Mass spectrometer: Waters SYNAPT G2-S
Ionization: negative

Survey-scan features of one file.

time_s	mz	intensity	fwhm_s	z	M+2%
620	492.988	5.1e3	6	1	-
621	393.171	2.9e3	24	-	-
622	271.227	1.1e4	110	1	-
622	339.214	2.9e3	106	-	-
622	349.204	2.4e3	20	1	-
624	250.144	1.8e4	4	-	-
625	307.194	2.4e4	22	1	5
625	291.196	1.2e4	4	-	-
625	381.230	1.1e4	19	1	8
626	213.186	2.4e3	9	-	-
629	295.227	4.1e3	18	-	-
629	199.170	3.6e3	5	-	-
630	299.095	3.0e3	4	-	-
630	267.157	2.1e3	6	-	-
632	249.149	2.4e3	4	-	-
633	425.256	5.2e3	21	1	8
633	469.282	3.1e3	19	1	9
633	513.308	2.0e3	18	-	-
635	474.021	6.8e3	4	-	-
637	299.259	6.7e4	5	1	2
637	299.201	1.0e4	5	-	-
637	367.245	8.1e3	5	-	-
637	367.187	3.7e3	5	-	-
642	299.259	5.8e4	4	1	-
642	399.183	2.0e3	4	-	-
645	225.186	2.0e3	5	-	-
647	303.199	1.8e4	35	1	6
647	351.220	9.2e3	26	-	-
647	313.217	4.0e3	4	-	-
652	339.199	2.5e4	31	1	-
652	311.201	5.3e3	3	-	-
654	269.212	6.5e3	5	1	-
655	621.013	5.1e3	4	1	-
656	395.246	6.2e3	37	-	-
656	251.202	2.2e3	4	-	-
656	534.960	2.1e3	4	-	-
657	611.211	3.0e3	17	1	-
658	321.209	9.9e3	45	-	-
659	534.014	2.2e3	5	-	-
661	746.460	5.3e3	69	1	-
661	477.196	3.1e3	53	1	19
661	510.173	2.5e3	46	1	22
664	429.284	6.5e3	4	1	-
664	223.028	3.9e3	7	1	-
664	439.272	2.8e3	35	-	-
666	433.192	5.6e3	130	-	-
667	277.217	3.3e4	4	1	-
667	473.281	8.5e3	19	1	-
667	345.204	5.3e3	3	1	-
667	377.142	3.7e3	3	-	-
668	239.201	2.5e3	4	-	-
669	557.332	2.5e3	5	1	-
670	134.895	2.6e3	36	-	-
672	447.173	2.4e3	4	-	-
673	431.191	4.0e4	126	-	-
673	584.956	6.7e3	4	-	-
673	509.168	2.9e3	71	-	-
674	397.273	5.4e3	3	-	-
675	301.217	9.5e3	5	1	-
675	369.204	2.2e3	5	-	-
676	271.228	1.4e4	5	1	-
677	311.204	1.1e4	5	1	-
677	327.253	7.0e3	8	1	-
677	655.418	6.5e3	4	1	-
677	274.217	2.3e3	26	-	-
678	227.202	2.3e4	4	1	-
678	295.189	1.2e4	4	1	-
678	327.126	6.2e3	4	1	-
678	379.192	2.1e3	5	-	-
679	681.293	4.8e4	3	1	-
680	449.325	3.0e3	8	1	-
680	285.243	2.2e3	96	-	-
684	297.243	1.6e4	64	1	-
684	432.193	1.5e4	126	-	-
684	409.243	1.2e4	31	1	18
684	455.248	5.2e3	19	1	14
684	443.300	3.8e3	12	1	-
684	365.233	3.7e3	27	1	9
684	331.267	2.9e3	64	-	-
684	445.220	2.5e3	20	-	-
684	391.233	2.3e3	28	-	-
685	552.247	7.4e3	39	-	-
685	431.153	5.1e3	41	1	21
686	712.035	9.0e3	4	1	-
686	419.316	2.4e3	4	-	-
687	692.536	2.6e3	53	-	-
688	377.272	2.2e4	107	1	10
688	634.953	8.5e3	4	-	-
688	491.357	2.5e3	120	-	-
689	253.217	2.1e4	5	1	-
690	551.245	1.5e4	43	-	-
690	349.274	5.4e3	4	-	-
690	646.531	2.1e3	53	-	-
692	279.233	4.2e5	4	1	2
692	347.220	4.4e4	4	1	-
692	379.157	3.0e4	4	1	-
692	581.452	9.5e3	6	-	-
692	475.198	4.5e3	53	-	-
692	415.207	3.9e3	6	-	-
692	429.197	2.6e3	110	-	-
